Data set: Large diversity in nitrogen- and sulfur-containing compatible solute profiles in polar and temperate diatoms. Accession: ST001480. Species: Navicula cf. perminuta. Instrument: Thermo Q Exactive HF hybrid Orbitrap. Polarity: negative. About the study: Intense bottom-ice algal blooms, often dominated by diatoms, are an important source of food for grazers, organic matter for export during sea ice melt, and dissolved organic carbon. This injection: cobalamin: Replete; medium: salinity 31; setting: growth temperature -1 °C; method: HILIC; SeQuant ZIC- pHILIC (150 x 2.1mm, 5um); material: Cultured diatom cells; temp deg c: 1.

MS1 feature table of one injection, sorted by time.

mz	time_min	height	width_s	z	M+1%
99.019	12.74	2.2e5	34	-	-
172.062	12.74	1.9e5	6	-	-
61.998	12.74	1.9e5	11	-	-
177.078	12.74	1.8e5	14	-	-
72.992	12.74	1.5e5	5	-	-
96.056	12.74	1.4e5	15	-	-
157.012	12.76	9.5e4	17	-	-
260.063	12.78	6.0e5	13	-	-
242.053	12.78	4.0e5	12	-	-
60.957	12.79	3.1e5	9	-	-
61.005	12.79	2.5e5	18	-	-
114.935	12.79	2.2e5	23	-	-
134.046	12.81	3.5e5	16	-	-
321.027	12.81	1.3e5	8	-	-
72.008	12.81	9.6e4	9	-	-
131.035	12.82	6.2e5	11	-	-
121.051	12.82	5.7e5	5	-	-
132.983	12.82	1.4e5	17	-	-
283.637	12.82	9.0e4	14	-	-
137.940	12.82	8.6e4	6	-	-
180.957	12.84	1.9e5	42	-	-
85.028	12.84	1.4e5	26	-	-
346.056	12.86	1.1e5	9	-	-
117.928	12.86	9.5e4	6	-	-
61.002	12.87	5.4e5	4	-	-
60.957	12.89	2.4e5	11	-	-
140.965	12.89	2.1e5	40	-	-
61.115	12.90	4.6e5	6	-	-
90.970	12.92	6.1e5	33	-	-
120.056	12.94	5.8e5	6	-	-
157.051	12.94	4.8e5	6	-	-
150.066	12.94	4.6e5	5	-	-
130.040	12.94	4.6e5	5	-	-
118.040	12.94	4.2e5	7	-	-
415.146	12.94	4.0e5	11	-	-
107.043	12.94	3.8e5	5	-	-
123.055	12.94	3.6e5	20	-	-
122.035	12.94	3.4e5	4	-	-
262.994	12.94	2.2e5	9	-	-
144.056	12.94	1.8e5	20	-	-
146.035	12.94	1.8e5	7	-	-
165.077	12.94	1.5e5	7	-	-
108.056	12.94	1.2e5	12	-	-
185.083	12.94	1.0e5	8	-	-
61.027	12.95	2.7e5	19	-	-
114.935	12.95	1.6e5	6	-	-
280.992	12.95	1.6e5	9	-	-
194.905	12.98	2.7e5	48	-	-
565.048	12.98	1.7e5	9	-	-
115.075	12.98	1.3e5	29	-	-
154.947	12.98	1.1e5	6	-	-
60.979	13.00	2.7e5	18	-	-
115.039	13.00	9.5e4	9	-	-
71.013	13.02	2.3e5	14	-	-
143.107	13.02	1.1e5	6	-	-
121.051	13.03	7.1e5	8	-	-
171.067	13.03	6.3e5	12	-	-
130.040	13.03	5.7e5	12	-	-
134.035	13.03	5.5e5	8	-	-
133.051	13.03	5.1e5	12	-	-
175.062	13.03	5.0e5	8	-	-
159.067	13.03	5.0e5	6	-	-
122.035	13.03	4.7e5	9	-	-
107.043	13.03	4.6e5	11	-	-
95.024	13.03	3.8e5	4	-	-
110.035	13.03	3.7e5	5	-	-
108.019	13.03	3.5e5	7	-	-
60.957	13.03	3.1e5	20	-	-
138.066	13.03	2.9e5	13	-	-
189.078	13.03	2.6e5	10	-	-
146.071	13.03	2.6e5	7	-	-
111.019	13.03	1.8e5	7	-	-
147.029	13.03	1.3e5	10	-	-
176.932	13.03	1.2e5	13	-	-
61.998	13.05	1.9e5	6	-	-
60.974	13.05	1.4e5	12	-	-
146.045	13.06	6.0e5	4	-	-
61.027	13.06	2.7e5	24	-	-
179.056	13.06	2.1e5	9	-	-
171.011	13.06	1.1e5	8	-	-
120.056	13.08	6.3e5	8	-	-
118.040	13.08	5.3e5	8	-	-
61.115	13.08	3.5e5	4	-	-
665.215	13.08	3.3e5	26	-	-
346.056	13.08	1.2e5	8	-	-
274.141	13.08	9.7e4	5	-	-
173.046	13.09	1.8e5	21	-	-
289.033	13.09	1.8e5	12	-	-
189.040	13.09	1.4e5	12	-	-
137.940	13.09	1.0e5	8	-	-
214.080	13.11	2.1e5	21	-	-
152.917	13.11	1.7e5	10	-	-
273.157	13.13	5.0e5	14	-	-
149.008	13.13	3.0e5	14	-	-
63.999	13.13	1.3e5	7	-	-
196.885	13.14	1.9e5	6	-	-
112.998	13.14	1.8e5	14	-	-
238.879	13.14	1.4e5	8	-	-
174.937	13.16	7.1e5	9	-	-
260.125	13.16	2.9e5	17	-	-
114.019	13.16	1.7e5	8	-	-
84.008	13.16	1.7e5	43	-	-
226.054	13.17	3.5e5	21	-	-
426.023	13.17	1.4e5	24	-	-
60.979	13.20	2.9e5	18	-	-
61.027	13.20	2.8e5	14	-	-
252.915	13.22	2.2e5	10	-	-
115.039	13.22	9.9e4	7	-	-
399.131	13.23	5.9e5	17	-	-
497.098	13.23	3.0e5	15	-	-
260.138	13.23	1.6e5	7	-	-
323.145	13.23	1.4e5	7	-	-
357.109	13.25	3.4e5	10	-	-
61.011	13.25	1.9e5	14	-	-
61.009	13.25	1.4e5	6	-	-
60.957	13.26	2.7e5	17	-	-
146.071	13.26	1.1e5	7	-	-
60.869	13.29	6.0e5	19	-	-
61.115	13.29	5.3e5	14	-	-
91.021	13.29	9.6e4	8	-	-
142.972	13.31	5.3e5	9	-	-
142.981	13.31	1.9e5	7	-	-
827.269	13.31	1.3e5	9	-	-
85.028	13.31	1.1e5	7	-	-
81.045	13.32	3.8e5	9	-	-
97.979	13.32	3.4e5	8	-	-
66.009	13.32	3.3e5	7	-	-
111.055	13.32	2.9e5	5	-	-
99.019	13.32	2.1e5	17	-	-
139.973	13.32	2.1e5	7	-	-
108.019	13.32	2.0e5	7	-	-
149.046	13.32	1.6e5	7	-	-
131.035	13.34	4.3e5	6	-	-
105.045	13.34	3.8e5	6	-	-
122.035	13.34	3.8e5	5	-	-
138.970	13.34	2.9e5	10	-	-
145.051	13.36	6.9e5	7	-	-
238.945	13.36	4.0e5	8	-	-
171.067	13.36	3.3e5	8	-	-
65.997	13.36	2.4e5	8	-	-
117.018	13.36	2.0e5	13	-	-
147.067	13.36	1.9e5	8	-	-
61.001	13.37	7.1e5	6	-	-
87.019	13.37	1.1e5	33	-	-
196.885	13.39	1.7e5	7	-	-
373.056	13.42	2.6e5	10	-	-
136.051	13.44	6.2e5	7	-	-
120.056	13.44	5.2e5	12	-	-
227.430	13.47	6.6e5	20	-	-
92.024	13.47	6.2e5	9	-	-
96.984	13.47	5.5e5	12	-	-
96.933	13.48	6.1e5	6	-	-
96.987	13.48	4.6e5	6	-	-
198.927	13.50	4.5e5	15	-	-
60.979	13.50	4.1e5	9	-	-
61.004	13.50	3.9e5	7	-	-
81.952	13.51	6.9e5	16	-	-
60.957	13.53	3.5e5	50	-	-
100.959	13.54	6.4e5	12	-	-
227.434	13.54	6.0e5	11	-	-
198.919	13.54	5.6e5	15	-	-
197.922	13.54	3.7e5	8	-	-
314.876	13.56	4.7e5	15	-	-
61.027	13.56	3.5e5	29	-	-
178.912	13.57	3.9e5	6	-	-
194.877	13.57	2.5e5	7	-	-
283.264	13.57	2.4e5	53	-	-
96.870	13.59	7.1e5	16	-	-
218.905	13.59	4.0e5	18	-	-
95.951	13.62	4.6e5	18	-	-
61.036	13.62	3.2e5	18	-	-
68.013	13.64	5.9e5	9	-	-
82.029	13.64	5.8e5	11	-	-
356.990	13.64	4.7e5	25	-	-
136.051	13.64	4.6e5	10	-	-
96.984	13.64	3.8e5	6	-	-
232.874	13.64	3.5e5	23	-	-
60.869	13.65	5.9e5	13	-	-
61.115	13.65	5.4e5	28	-	-
61.004	13.65	2.9e5	13	-	-
196.885	13.65	2.2e5	15	-	-
60.978	13.67	2.5e5	12	-	-
236.884	13.68	4.9e5	22	-	-
152.917	13.68	4.3e5	27	-	-
132.029	13.70	7.2e5	23	-	-
97.206	13.71	5.0e5	3	-	-
114.019	13.74	2.0e5	9	-	-
130.040	13.76	5.8e5	6	-	-
171.067	13.76	4.0e5	4	-	-
337.906	13.76	2.4e5	34	-	-
249.970	13.77	2.0e5	12	-	-
220.939	13.79	4.0e5	14	-	-
71.013	13.79	1.7e5	35	-	-
61.010	13.82	1.6e5	15	-	-
101.060	13.83	1.4e5	8	-	-
60.979	13.85	3.7e5	5	-	-
275.089	13.91	2.1e5	29	-	-
89.990	13.91	2.0e5	24	-	-
214.080	13.93	2.1e5	29	-	-
146.024	13.93	1.0e5	7	-	-
60.869	13.94	4.1e5	6	-	-
85.028	13.94	1.6e5	15	-	-
128.967	13.96	1.8e5	10	-	-
111.008	13.97	7.2e5	15	-	-
131.035	13.97	7.0e5	8	-	-
120.056	13.97	6.1e5	9	-	-
163.062	13.97	5.4e5	10	-	-
122.035	13.97	4.2e5	14	-	-
162.066	13.97	2.6e5	14	-	-
138.066	13.97	2.2e5	15	-	-
146.035	13.97	1.5e5	22	-	-
216.089	13.97	1.3e5	12	-	-
126.988	13.97	1.0e5	7	-	-
143.107	13.99	8.8e4	5	-	-
78.958	14.00	1.2e5	18	-	-
108.056	14.00	1.0e5	7	-	-
165.040	14.02	7.3e5	27	-	-
209.030	14.02	5.3e5	24	-	-
133.013	14.02	3.6e5	29	-	-
124.051	14.02	3.5e5	6	-	-
65.997	14.02	2.8e5	13	-	-
149.046	14.02	2.5e5	11	-	-
212.989	14.02	2.3e5	9	-	-
173.046	14.02	1.9e5	17	-	-
161.046	14.02	1.7e5	7	-	-
119.024	14.02	1.6e5	7	-	-
152.046	14.02	1.5e5	12	-	-
118.997	14.02	1.5e5	19	-	-
97.040	14.02	1.5e5	12	-	-
63.999	14.02	1.4e5	8	-	-
210.078	14.02	1.1e5	11	-	-
112.039	14.02	9.3e4	14	-	-
130.040	14.05	6.3e5	8	-	-
90.009	14.05	4.5e5	11	-	-
611.145	14.05	4.3e5	17	1	29
175.062	14.05	2.7e5	14	-	-
144.056	14.05	2.2e5	7	-	-
160.051	14.05	2.1e5	15	-	-
93.008	14.05	1.9e5	10	-	-
172.062	14.05	1.6e5	13	-	-
61.027	14.07	2.6e5	23	-	-
283.637	14.07	9.1e4	16	-	-
65.013	14.08	5.3e5	11	-	-
305.069	14.08	2.2e5	13	-	-
356.990	14.08	1.0e5	7	-	-
237.040	14.11	1.1e5	8	-	-
60.869	14.13	5.8e5	8	-	-
147.029	14.13	1.6e5	16	-	-
87.019	14.13	1.4e5	7	-	-
115.039	14.13	1.4e5	4	-	-
88.039	14.13	1.2e5	10	-	-
61.027	14.14	2.8e5	8	-	-
91.021	14.14	1.1e5	10	-	-
149.008	14.16	3.3e5	20	-	-
309.856	14.16	1.1e5	8	-	-
189.040	14.17	4.0e5	12	-	-
60.957	14.17	2.6e5	6	-	-
214.080	14.17	2.4e5	47	-	-
223.024	14.17	1.8e5	13	-	-
237.124	14.17	1.4e5	18	-	-
63.999	14.17	1.4e5	7	-	-
61.004	14.19	2.9e5	22	-	-
129.018	14.19	1.4e5	27	-	-
112.998	14.20	1.2e5	23	-	-
306.857	14.20	9.9e4	8	-	-
61.005	14.22	2.9e5	5	-	-
312.856	14.22	1.7e5	22	-	-
216.897	14.23	1.1e5	7	-	-
82.029	14.25	7.0e5	7	-	-
68.013	14.25	6.9e5	6	-	-
92.024	14.25	6.7e5	7	-	-
136.051	14.25	5.9e5	7	-	-
66.009	14.25	4.0e5	7	-	-
107.043	14.25	3.9e5	10	-	-
65.997	14.25	3.5e5	5	-	-
108.019	14.25	2.6e5	6	-	-
99.019	14.25	2.5e5	7	-	-
186.078	14.25	2.5e5	13	-	-
189.078	14.25	2.2e5	36	-	-
61.027	14.25	2.2e5	5	-	-
137.035	14.25	1.7e5	25	-	-
108.056	14.25	1.4e5	8	-	-
165.077	14.25	1.2e5	7	-	-
98.035	14.25	1.1e5	8	-	-
133.040	14.25	1.0e5	4	-	-
116.024	14.25	1.0e5	8	-	-
112.039	14.25	9.3e4	15	-	-
110.043	14.25	8.1e4	10	-	-
165.019	14.27	3.8e5	23	-	-
125.035	14.27	1.7e5	11	-	-
175.024	14.28	6.9e5	11	-	-
209.009	14.28	4.2e5	12	-	-
238.879	14.28	1.3e5	17	-	-
190.073	14.28	1.3e5	8	-	-
114.935	14.28	1.2e5	14	-	-
255.233	14.30	3.4e5	84	-	-
72.008	14.30	1.3e5	17	-	-
339.904	14.31	1.6e5	21	-	-
61.027	14.33	2.8e5	5	-	-
242.873	14.34	1.3e5	8	-	-
228.070	14.34	1.1e5	7	-	-
158.934	14.36	1.7e5	56	-	-
143.107	14.36	1.2e5	20	-	-
162.893	14.36	1.2e5	8	-	-
72.992	14.36	1.1e5	7	-	-
87.019	14.36	1.1e5	15	-	-
89.023	14.36	1.0e5	8	-	-
283.630	14.36	8.6e4	7	-	-
97.040	14.37	2.6e5	10	-	-
161.046	14.37	2.4e5	9	-	-
240.871	14.37	2.3e5	22	-	-
172.062	14.37	2.0e5	15	-	-
60.869	14.39	4.8e5	7	-	-
237.871	14.39	1.3e5	14	-	-
112.998	14.39	9.0e4	5	-	-
61.027	14.41	2.6e5	5	-	-
818.262	14.41	2.4e5	8	-	-
75.993	14.41	1.2e5	26	-	-
123.901	14.44	1.6e5	18	-	-
238.870	14.44	1.6e5	24	-	-
818.765	14.44	1.0e5	13	-	-
118.941	14.45	6.7e5	53	-	-
97.958	14.45	5.9e5	4	-	-
117.018	14.45	2.6e5	11	-	-
190.073	14.45	1.8e5	15	-	-
116.024	14.45	1.8e5	21	-	-
173.083	14.45	1.5e5	12	-	-
99.925	14.45	1.4e5	9	-	-
216.897	14.45	1.2e5	6	-	-
150.030	14.45	1.0e5	9	-	-
283.637	14.45	7.9e4	7	-	-
101.060	14.47	9.7e4	10	-	-
148.952	14.47	9.2e4	8	-	-
146.071	14.48	1.9e5	39	-	-
61.008	14.48	1.5e5	11	-	-
386.034	14.50	4.7e5	9	-	-
192.513	14.52	1.7e5	8	-	-
114.935	14.52	1.3e5	7	-	-
65.997	14.53	1.8e5	17	-	-
237.125	14.53	1.5e5	12	-	-
65.013	14.55	5.0e5	9	-	-
60.957	14.55	3.2e5	34	-	-
61.005	14.55	2.6e5	16	-	-
242.904	14.55	1.1e5	11	-	-
223.025	14.58	2.1e5	12	-	-
899.288	14.60	2.4e5	14	-	-
61.004	14.60	2.2e5	20	-	-
72.008	14.60	1.1e5	7	-	-
228.070	14.60	9.7e4	14	-	-
164.046	14.60	8.3e4	5	-	-
60.957	14.62	2.4e5	9	-	-
227.431	14.62	2.1e5	49	-	-
60.973	14.62	1.6e5	18	-	-
146.071	14.62	1.6e5	11	-	-
131.035	14.63	5.6e5	9	-	-
90.009	14.63	4.1e5	8	-	-
93.008	14.63	3.1e5	7	-	-
114.935	14.63	1.5e5	12	-	-
96.976	14.65	1.5e5	43	-	-
189.078	14.68	2.3e5	15	-	-
172.062	14.68	1.8e5	9	-	-
173.082	14.68	1.8e5	10	-	-
61.009	14.68	1.4e5	14	-	-
152.046	14.68	1.2e5	7	-	-
166.061	14.68	1.2e5	8	-	-
133.040	14.68	1.0e5	7	-	-
184.062	14.68	1.0e5	15	-	-
61.027	14.70	2.8e5	26	-	-
899.791	14.70	1.7e5	15	-	-
171.011	14.70	1.3e5	47	-	-
339.905	14.70	9.5e4	6	-	-
404.131	14.71	2.6e5	8	-	-
87.019	14.71	1.2e5	14	-	-
60.975	14.73	1.3e5	15	-	-
100.039	14.73	1.1e5	19	-	-
224.906	14.73	9.0e4	7	-	-
60.983	14.74	7.4e5	9	-	-
172.976	14.74	1.2e5	8	-	-
130.040	14.76	5.7e5	6	-	-
187.062	14.76	1.6e5	11	-	-
84.008	14.76	1.1e5	25	-	-
123.901	14.78	1.2e5	6	-	-
61.017	14.79	6.2e5	13	-	-
61.005	14.79	2.7e5	12	-	-
227.429	14.79	2.1e5	12	-	-
216.897	14.79	1.0e5	10	-	-
166.054	14.81	2.0e5	45	-	-
228.070	14.82	9.2e4	15	-	-
117.928	14.84	1.6e5	36	-	-
72.008	14.86	1.2e5	6	-	-
134.035	14.87	6.7e5	5	-	-
130.040	14.87	6.4e5	5	-	-
171.067	14.87	6.4e5	4	-	-
105.045	14.87	6.2e5	11	-	-
136.051	14.87	6.2e5	3	-	-
157.051	14.87	6.1e5	10	-	-
122.035	14.87	5.5e5	5	-	-
82.029	14.87	4.9e5	5	-	-
123.055	14.87	4.7e5	4	-	-
133.051	14.87	4.5e5	4	-	-
